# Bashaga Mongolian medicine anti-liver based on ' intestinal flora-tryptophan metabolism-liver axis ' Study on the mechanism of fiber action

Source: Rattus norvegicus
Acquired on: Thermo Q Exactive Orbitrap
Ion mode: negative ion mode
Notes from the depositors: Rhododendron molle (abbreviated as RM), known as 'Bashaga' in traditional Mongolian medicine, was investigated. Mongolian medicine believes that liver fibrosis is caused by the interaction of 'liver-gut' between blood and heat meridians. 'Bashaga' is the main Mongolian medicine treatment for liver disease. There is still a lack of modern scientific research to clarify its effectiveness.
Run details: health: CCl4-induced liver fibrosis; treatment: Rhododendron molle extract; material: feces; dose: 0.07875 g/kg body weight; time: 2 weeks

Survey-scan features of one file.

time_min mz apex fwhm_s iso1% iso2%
7.66 207.9179 2.0e5 91 - -
7.66 291.1602 1.3e5 9 - -
7.66 320.8862 1.1e5 52 - -
7.66 522.2968 9.6e4 15 - -
7.66 529.3148 9.1e4 11 - -
7.66 180.8987 9.1e4 104 - -
7.66 445.3323 8.9e4 28 - -
7.66 481.2624 8.8e4 11 - -
7.66 361.2385 8.4e4 28 - -
7.66 341.2696 8.3e4 13 - -
7.66 525.2888 8.1e4 13 - -
7.66 539.3034 7.8e4 28 - -
7.66 471.3471 7.4e4 11 - -
7.66 405.2644 5.0e4 17 - -
7.66 198.8524 4.7e4 33 - -
7.66 535.3637 4.4e4 33 - -
7.69 520.2655 4.2e5 7 - -
7.69 537.3251 4.0e5 13 35 -
7.69 552.2029 2.7e5 9 - -
7.69 347.2226 2.0e5 9 - -
7.69 537.2558 1.9e5 9 - -
7.69 136.9086 7.4e4 70 - -
7.69 481.2987 4.2e4 20 - -
7.69 498.2970 3.8e4 13 - -
7.69 178.9768 3.7e4 35 - -
7.69 417.2642 3.4e4 26 - -
7.69 507.3685 3.1e4 15 - -
7.69 761.5206 3.0e4 13 - -
7.73 477.3585 3.8e5 15 36 -
7.73 333.2046 3.7e5 9 - -
7.73 564.3325 3.1e5 9 - -
7.73 573.3791 1.5e5 11 - -
7.73 699.3800 1.4e5 13 33 -
7.73 213.9160 7.5e4 35 - -
7.73 487.3062 6.8e4 20 - -
7.73 239.9032 5.7e4 37 - -
7.73 503.2992 5.6e4 7 - -
7.73 155.8960 4.0e4 37 - -
7.73 229.9155 3.2e4 11 - -
7.76 482.3568 2.2e5 11 - -
